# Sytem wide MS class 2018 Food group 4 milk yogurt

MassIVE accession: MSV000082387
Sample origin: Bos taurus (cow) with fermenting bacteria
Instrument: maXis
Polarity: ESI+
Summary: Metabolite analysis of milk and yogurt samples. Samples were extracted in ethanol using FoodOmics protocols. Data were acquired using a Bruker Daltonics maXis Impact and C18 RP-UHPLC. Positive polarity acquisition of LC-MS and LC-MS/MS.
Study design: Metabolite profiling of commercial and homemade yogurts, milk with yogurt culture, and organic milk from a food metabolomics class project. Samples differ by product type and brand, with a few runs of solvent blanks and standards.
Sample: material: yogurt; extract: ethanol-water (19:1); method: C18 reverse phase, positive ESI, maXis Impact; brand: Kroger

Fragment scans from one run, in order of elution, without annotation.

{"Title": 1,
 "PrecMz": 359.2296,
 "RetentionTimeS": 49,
 "mass": [69.0742, 85.0304, 86.0980, 87.0566, 87.1015, 116.0352, 126.0937, 127.0422, 133.0615, 134.0641, 145.0493, 163.0600, 171.1862, 183.1092, 197.1296, 199.1808, 200.1853, 227.1737, 229.1191, 230.1253, 246.1448, 247.1504],
 "int": [1, 1, 100, 2, 7, 3, 1, 1, 65, 2, 1, 1, 2, 2, 2, 46, 3, 7, 18, 1, 21, 2]}

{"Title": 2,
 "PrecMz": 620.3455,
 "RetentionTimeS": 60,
 "mass": [267.9425, 274.9329, 287.9458, 289.9436, 290.9281, 291.9396, 309.9501, 331.9549, 333.9484, 349.9633, 351.9608, 352.9445, 353.9550, 373.9643, 393.9698, 395.9656, 413.9769, 415.9715, 455.9854, 457.9840, 475.9963, 477.9887, 478.9913, 494.0030, 540.0062, 541.0098, 558.0165, 559.0193],
 "int": [4, 4, 3, 6, 4, 5, 3, 10, 7, 4, 8, 4, 6, 4, 19, 4, 13, 14, 17, 7, 18, 45, 5, 3, 100, 13, 36, 4]}

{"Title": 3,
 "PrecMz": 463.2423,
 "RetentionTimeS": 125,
 "mass": [84.0824, 91.0559, 101.0733, 119.0514, 128.0825, 129.0684, 129.1035, 136.0763, 137.0765, 146.0950, 177.0502, 181.0965, 211.1177, 215.1367, 239.1131, 239.1472, 240.0976, 240.1319, 299.1357, 318.0004, 343.2306, 350.1815, 367.2039, 454.2540],
 "int": [4, 6, 5, 5, 4, 5, 17, 100, 6, 6, 4, 5, 7, 14, 7, 15, 4, 14, 10, 3, 3, 5, 4, 4]}

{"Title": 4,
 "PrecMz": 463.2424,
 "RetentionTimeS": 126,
 "mass": [84.0467, 91.0558, 101.0708, 119.0511, 129.1041, 130.1088, 136.0765, 137.0794, 146.0911, 147.0409, 181.0980, 211.1197, 215.1380, 216.1419, 223.0682, 238.0375, 239.1151, 239.1502, 240.0960, 240.1341, 257.1221, 292.1360, 299.1426, 300.1402, 317.9954, 343.2369, 351.1649, 367.2103],
 "int": [3, 6, 2, 10, 17, 3, 100, 10, 7, 4, 6, 3, 13, 3, 2, 2, 3, 11, 3, 12, 4, 3, 5, 4, 3, 6, 2, 6]}

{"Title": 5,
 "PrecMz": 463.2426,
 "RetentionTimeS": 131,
 "mass": [84.0458, 84.0813, 91.0560, 101.0726, 107.0510, 119.0498, 129.0672, 129.1030, 130.1072, 136.0762, 137.0799, 146.0909, 147.0435, 181.0980, 211.1203, 215.1385, 216.1405, 239.1164, 239.1511, 240.1339, 257.1243, 257.1612, 292.1293, 299.1383, 300.1428, 343.2352, 351.1647, 367.2134],
 "int": [2, 2, 3, 3, 2, 5, 3, 22, 2, 100, 9, 3, 3, 5, 4, 16, 2, 5, 10, 11, 3, 2, 4, 7, 4, 4, 3, 3]}

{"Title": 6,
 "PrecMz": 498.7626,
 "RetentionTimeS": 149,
 "mass": [119.0493, 129.1060, 136.0760, 137.0781, 146.0933, 169.1339, 197.1297, 239.1532, 240.1353, 286.1723, 299.1388],
 "int": [10, 23, 100, 14, 6, 16, 5, 16, 13, 6, 19]}

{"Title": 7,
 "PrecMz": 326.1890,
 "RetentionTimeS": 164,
 "mass": [72.0831, 84.0826, 104.0535, 116.0528, 129.1036, 130.1085, 153.1057, 155.1212, 158.1030, 189.0679, 198.1254, 203.1202, 205.0868, 212.1387, 216.1361, 217.1361, 228.1750, 249.1272, 259.1298, 276.1548, 297.1934, 315.2001],
 "int": [10, 21, 7, 3, 100, 4, 3, 9, 4, 5, 5, 4, 4, 7, 18, 3, 3, 3, 8, 14, 8, 4]}

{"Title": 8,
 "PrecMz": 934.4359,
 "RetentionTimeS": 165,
 "mass": [199.1102, 264.1308, 282.1465, 300.1538, 401.2016, 411.1879, 429.2010, 447.2129, 452.2163, 470.2283, 500.2341, 501.2418, 581.2594, 599.3035, 600.2695, 600.2996, 617.2772, 652.2881, 670.3079, 688.3122, 689.3207, 746.3550, 747.3611, 751.3629, 769.3682, 770.3776, 787.3810, 934.4364],
 "int": [12, 13, 28, 11, 10, 12, 21, 10, 10, 13, 45, 12, 13, 30, 11, 11, 16, 12, 37, 45, 18, 58, 21, 11, 20, 15, 33, 100]}

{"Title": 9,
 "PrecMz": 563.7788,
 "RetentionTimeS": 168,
 "mass": [130.0475, 147.0764, 148.0818, 153.1039, 179.1204, 181.0947, 227.1024, 228.1162, 233.1288, 244.1287, 245.1314, 246.1338, 261.1282, 299.2048, 309.1494, 333.6746, 335.1656, 371.1873, 377.2177, 379.2379, 407.1984, 425.2463, 442.2216, 443.2411, 504.2463, 505.2443, 541.2854],
 "int": [7, 24, 4, 6, 5, 4, 12, 5, 10, 100, 12, 7, 5, 3, 3, 3, 4, 4, 11, 4, 7, 4, 4, 3, 6, 4, 4]}

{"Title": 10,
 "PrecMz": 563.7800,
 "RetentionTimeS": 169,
 "mass": [130.0492, 136.0737, 147.0769, 153.1030, 181.0966, 207.1141, 209.1276, 227.1018, 233.1271, 237.1232, 244.1294, 245.1318, 246.1369, 251.1391, 261.1191, 262.1576, 263.1345, 280.1639, 327.1737, 360.2033, 377.2200, 407.2255, 408.1941, 439.6768, 488.2322, 504.2465, 538.2776, 540.2784],
 "int": [8, 3, 29, 3, 6, 4, 3, 16, 5, 3, 100, 12, 7, 4, 4, 3, 3, 9, 3, 3, 9, 5, 3, 3, 3, 4, 3, 3]}

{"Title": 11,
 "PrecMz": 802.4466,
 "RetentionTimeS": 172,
 "mass": [129.1048, 147.0748, 181.1343, 182.1327, 183.1497, 197.1306, 200.1423, 227.1024, 233.1290, 244.1302, 245.1335, 246.1315, 261.1215, 271.2126, 281.1968, 299.2101, 396.2610, 407.1931, 417.2503, 504.2455, 505.2487, 506.2458, 531.3264, 532.3323, 559.3226, 560.3273, 603.3176, 802.4453],
 "int": [4, 5, 3, 2, 3, 3, 2, 4, 4, 100, 12, 3, 8, 3, 4, 11, 5, 10, 2, 40, 10, 2, 8, 3, 18, 5, 4, 64]}

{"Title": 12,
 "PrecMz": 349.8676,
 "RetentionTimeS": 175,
 "mass": [72.0829, 84.0825, 104.0546, 110.0954, 129.1028, 130.1045, 155.1202, 157.0956, 161.0763, 181.1008, 183.1492, 189.0698, 195.1151, 198.1254, 199.1068, 201.0869, 203.1191, 210.1607, 213.1208, 216.1345, 228.1698, 240.1355, 256.1669, 258.1432, 286.1410, 297.1940, 315.2001, 347.1920],
 "int": [11, 17, 10, 5, 100, 7, 6, 6, 3, 3, 3, 6, 2, 4, 2, 7, 3, 4, 2, 22, 4, 3, 2, 2, 2, 3, 4, 6]}

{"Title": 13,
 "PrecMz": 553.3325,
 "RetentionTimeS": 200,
 "mass": [70.0688, 84.0823, 129.1026, 130.0490, 136.0752, 147.0777, 148.0791, 169.1335, 181.1351, 183.1494, 197.1295, 198.1282, 203.1372, 211.1442, 214.0860, 227.1026, 240.1326, 244.1289, 245.1322, 246.1353, 259.1074, 292.1985, 305.1395, 400.1485, 433.2263, 512.7748, 513.2797, 553.3347],
 "int": [5, 3, 5, 7, 3, 20, 3, 9, 3, 9, 5, 2, 3, 23, 3, 9, 4, 100, 14, 5, 3, 3, 3, 3, 4, 6, 3, 10]}

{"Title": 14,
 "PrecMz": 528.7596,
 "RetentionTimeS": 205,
 "mass": [86.0975, 133.0616, 134.0614, 136.0762, 143.1179, 157.0973, 185.0957, 209.1063, 209.1262, 227.1128, 229.1189, 230.1361, 244.1393, 245.1438, 246.1444, 248.1489, 272.1378, 296.1649, 320.1631, 324.1553, 348.1591, 365.1832, 379.2175, 390.1762, 405.1796, 407.2048, 408.2026, 411.1881],
 "int": [20, 100, 9, 52, 14, 13, 12, 9, 11, 67, 11, 13, 32, 12, 14, 10, 14, 13, 10, 25, 10, 12, 9, 15, 10, 18, 9, 11]}

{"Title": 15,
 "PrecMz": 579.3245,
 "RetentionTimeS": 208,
 "mass": [70.0680, 129.1032, 130.0495, 147.0771, 148.0809, 169.1349, 226.1195, 227.1018, 228.1046, 244.1294, 245.1317, 306.1086, 324.1228, 342.1302, 417.1785, 422.2023, 434.2013, 435.1891, 440.2538, 452.2145, 521.2700, 523.2838, 533.2747, 534.2575, 537.3001, 551.2831, 552.2826, 569.2916],
 "int": [4, 5, 7, 32, 3, 3, 2, 10, 2, 100, 13, 3, 2, 2, 2, 2, 2, 2, 2, 3, 3, 2, 3, 4, 2, 4, 2, 3]}

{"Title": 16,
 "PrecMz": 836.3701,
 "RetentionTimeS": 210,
 "mass": [183.1483, 200.1035, 201.0864, 211.1436, 218.1146, 297.0915, 325.0870, 327.1024, 328.1032, 337.0893, 339.2042, 340.2076, 345.1141, 355.0944, 373.1024, 411.2253, 422.1393, 428.2500, 429.2526, 452.1490, 535.2202, 565.2313, 663.2798, 674.3207, 752.3281, 764.3312, 782.3437, 783.3414],
 "int": [16, 14, 12, 9, 36, 5, 10, 13, 5, 11, 28, 7, 9, 23, 7, 9, 5, 100, 28, 5, 7, 9, 5, 5, 8, 8, 15, 8]}

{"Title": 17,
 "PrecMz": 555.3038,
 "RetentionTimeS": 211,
 "mass": [84.0830, 91.0565, 101.0720, 119.0504, 129.1024, 132.1025, 136.0765, 137.0797, 146.0926, 169.1334, 181.0975, 197.1296, 203.1411, 239.1183, 239.1499, 240.0982, 240.1336, 257.1238, 268.1674, 292.1292, 299.1395, 300.1411, 325.2253, 327.1342, 351.1734, 367.2082, 399.2628, 527.3549],
 "int": [3, 4, 4, 6, 15, 5, 100, 11, 4, 10, 4, 8, 4, 3, 6, 3, 8, 4, 5, 6, 22, 6, 3, 4, 3, 4, 8, 5]}

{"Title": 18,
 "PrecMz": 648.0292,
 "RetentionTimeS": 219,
 "mass": [70.0668, 115.0884, 129.1045, 130.0512, 147.0771, 169.1360, 197.1309, 201.1206, 216.0991, 226.1192, 227.1039, 233.1297, 233.1507, 244.1297, 245.1333, 285.1202, 303.1288, 324.1221, 354.2136, 398.2050, 425.2552, 426.2449, 504.2456, 514.2842, 524.3136, 525.3206, 551.2857, 621.3698],
 "int": [6, 7, 6, 5, 28, 6, 5, 6, 15, 16, 9, 5, 6, 100, 13, 9, 12, 5, 7, 5, 8, 6, 9, 5, 10, 6, 5, 4]}

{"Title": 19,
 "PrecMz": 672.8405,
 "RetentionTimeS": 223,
 "mass": [70.0676, 129.1035, 136.0762, 147.0786, 187.1074, 200.1382, 212.1307, 230.1378, 231.1434, 233.1294, 244.1318, 248.1495, 261.1252, 261.1586, 291.1635, 309.1834, 319.1614, 424.1876, 482.2300, 495.2276, 500.2404, 623.3166, 630.8212, 631.3232, 646.3328, 654.8268, 655.3331, 655.8271],
 "int": [7, 60, 22, 8, 100, 12, 13, 57, 7, 23, 9, 10, 36, 10, 8, 24, 8, 23, 10, 15, 12, 15, 15, 13, 10, 24, 31, 13]}

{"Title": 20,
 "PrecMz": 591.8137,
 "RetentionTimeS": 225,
 "mass": [129.1023, 136.0770, 137.0788, 183.1508, 187.1092, 188.1129, 200.1390, 211.1447, 233.1285, 234.1314, 242.1516, 244.1306, 261.1234, 262.1292, 299.1361, 315.2037, 356.1977, 363.1987, 374.2066, 393.6662, 396.1939, 405.2151, 405.7145, 424.1826, 488.7817, 489.2865, 495.2256, 496.2247],
 "int": [35, 53, 7, 21, 60, 6, 18, 28, 100, 7, 8, 17, 67, 14, 9, 9, 10, 11, 7, 8, 8, 17, 9, 36, 15, 8, 13, 9]}

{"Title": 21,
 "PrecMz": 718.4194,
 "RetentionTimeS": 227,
 "mass": [70.0673, 147.0772, 169.1343, 170.1366, 185.1652, 197.1287, 198.1280, 213.1604, 226.1188, 227.1041, 244.1298, 245.1324, 310.2116, 354.2138, 356.1960, 407.1931, 425.2498, 426.2537, 496.3295, 504.2454, 505.2494, 514.2825, 514.7858, 524.3203, 525.3217, 612.3409, 612.8450, 621.3723],
 "int": [3, 16, 28, 4, 15, 17, 5, 16, 11, 5, 100, 12, 9, 10, 3, 4, 12, 5, 4, 16, 4, 15, 9, 18, 7, 12, 11, 6]}

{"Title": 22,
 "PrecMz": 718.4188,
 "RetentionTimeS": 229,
 "mass": [86.1006, 147.0763, 169.1344, 185.1655, 197.1298, 198.1311, 211.1428, 213.1612, 226.1228, 233.1275, 244.1293, 245.1301, 310.2135, 311.2184, 326.2142, 354.2123, 425.2502, 426.2515, 504.2468, 505.2377, 514.2830, 514.7827, 515.2852, 524.3195, 525.3090, 612.3461, 612.8450, 621.3698],
 "int": [6, 17, 24, 18, 16, 8, 6, 14, 8, 4, 100, 8, 12, 7, 6, 8, 13, 5, 26, 4, 10, 13, 5, 20, 7, 12, 12, 5]}

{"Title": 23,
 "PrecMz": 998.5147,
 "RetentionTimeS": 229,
 "mass": [226.1202, 355.1629, 356.1642, 426.2370, 454.2300, 455.2357, 497.2708, 525.2682, 526.2720, 567.3149, 568.3146, 596.3395, 624.3320, 625.3370, 681.3566, 682.3445, 709.4250, 737.4177, 738.4145, 811.3956, 828.4097, 829.4098, 830.4163, 851.4622, 852.4714, 981.4926, 982.4830, 998.5140],
 "int": [33, 71, 14, 16, 44, 13, 6, 29, 11, 21, 7, 19, 61, 22, 9, 6, 6, 33, 15, 6, 60, 27, 7, 8, 10, 15, 6, 100]}

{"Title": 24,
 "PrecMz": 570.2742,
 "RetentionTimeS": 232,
 "mass": [70.0673, 86.0986, 120.0842, 166.0854, 167.0848, 169.1341, 170.1364, 195.0738, 197.1277, 198.1321, 213.0882, 215.1397, 227.1027, 231.1672, 241.0813, 255.0977, 292.1278, 328.2232, 329.2265, 338.1358, 339.1394, 347.1692, 409.2095, 410.2132, 416.1768, 437.1991, 529.2164, 547.2273],
 "int": [7, 3, 7, 8, 6, 100, 9, 4, 33, 5, 7, 4, 3, 8, 13, 9, 4, 37, 7, 40, 3, 4, 17, 4, 4, 4, 3, 5]}

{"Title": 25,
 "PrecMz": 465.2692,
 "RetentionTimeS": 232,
 "mass": [86.0980, 87.1019, 106.0524, 159.0788, 171.1136, 177.0869, 181.0966, 183.1488, 187.1450, 188.1018, 198.0880, 199.1080, 199.1455, 211.1445, 215.1397, 228.1337, 268.1699, 284.1991, 294.1803, 295.1871, 311.1699, 312.1927, 313.1888, 329.1813, 397.2812, 425.2741, 426.2361, 427.2347],
 "int": [71, 13, 39, 25, 47, 35, 63, 24, 31, 12, 23, 100, 14, 37, 30, 17, 16, 13, 58, 14, 21, 82, 13, 29, 23, 18, 39, 13]}

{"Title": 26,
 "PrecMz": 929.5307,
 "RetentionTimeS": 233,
 "mass": [199.1098, 211.1450, 294.1855, 311.1685, 312.1903, 329.1823, 407.2612, 425.2781, 426.2357, 509.2697, 527.2780, 539.3199, 612.3788, 622.3500, 623.3596, 640.3658, 641.3717, 711.4132, 725.4512, 735.4332, 736.4434, 753.4534, 754.4633, 824.4970, 825.4943, 911.5214, 912.5195, 929.5303],
 "int": [5, 6, 5, 4, 15, 5, 5, 10, 8, 6, 6, 9, 3, 9, 3, 13, 4, 3, 4, 6, 5, 18, 8, 8, 5, 4, 3, 100]}

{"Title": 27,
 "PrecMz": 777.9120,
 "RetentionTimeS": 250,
 "mass": [116.0728, 169.1341, 197.1286, 245.1155, 308.1262, 319.0954, 331.0927, 336.1216, 338.1355, 348.1213, 349.1036, 356.1475, 366.1310, 384.1398, 568.3353, 568.8372, 735.8903, 736.3956, 750.8931, 751.3969, 751.8957, 759.9083, 760.4014, 760.9080, 768.9105, 769.4177, 769.9146, 777.9187],
 "int": [29, 100, 68, 33, 73, 37, 33, 54, 66, 37, 41, 36, 65, 65, 68, 49, 69, 51, 65, 80, 37, 38, 35, 35, 40, 62, 35, 43]}

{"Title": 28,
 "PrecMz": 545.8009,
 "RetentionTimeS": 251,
 "mass": [70.0673, 120.0818, 129.1022, 136.0776, 141.1025, 143.1195, 147.1118, 169.0974, 171.1134, 199.1095, 201.1238, 204.1346, 217.1341, 218.1369, 227.1037, 228.1060, 245.1281, 326.1712, 327.1769, 338.6874, 339.1897, 351.2018, 374.1689, 445.2386, 450.2733, 460.7490, 461.2459, 473.2427],
 "int": [19, 36, 18, 23, 14, 32, 15, 10, 10, 29, 10, 50, 100, 16, 91, 19, 34, 58, 13, 19, 14, 51, 12, 12, 21, 17, 9, 20]}

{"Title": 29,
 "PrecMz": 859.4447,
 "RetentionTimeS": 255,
 "mass": [259.1109, 276.1012, 280.1227, 289.1197, 307.1299, 342.1460, 370.1407, 372.1541, 382.1417, 400.1506, 418.1614, 499.1828, 500.1907, 511.1829, 529.1943, 568.3353, 568.8372, 769.4351, 817.4252, 817.9269, 818.4297, 823.9250, 826.4606, 827.4576, 832.4297, 832.9330, 833.4319, 850.9451],
 "int": [17, 22, 22, 21, 20, 28, 40, 19, 20, 46, 20, 52, 17, 17, 54, 28, 20, 23, 31, 48, 24, 18, 58, 31, 78, 100, 48, 18]}

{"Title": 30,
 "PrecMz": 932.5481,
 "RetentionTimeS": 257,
 "mass": [183.1496, 211.1447, 242.1516, 292.1292, 324.2299, 339.2029, 340.2077, 341.2536, 391.1986, 405.2160, 452.2878, 453.2903, 502.2672, 503.2695, 504.2806, 587.3592, 601.3357, 602.3389, 609.3267, 615.3519, 616.3536, 686.4263, 714.4198, 715.4218, 716.4271, 827.5040, 828.5095, 932.5481],
 "int": [7, 12, 4, 6, 5, 23, 4, 4, 8, 3, 23, 7, 16, 5, 5, 6, 16, 4, 5, 23, 8, 6, 32, 14, 4, 14, 10, 100]}
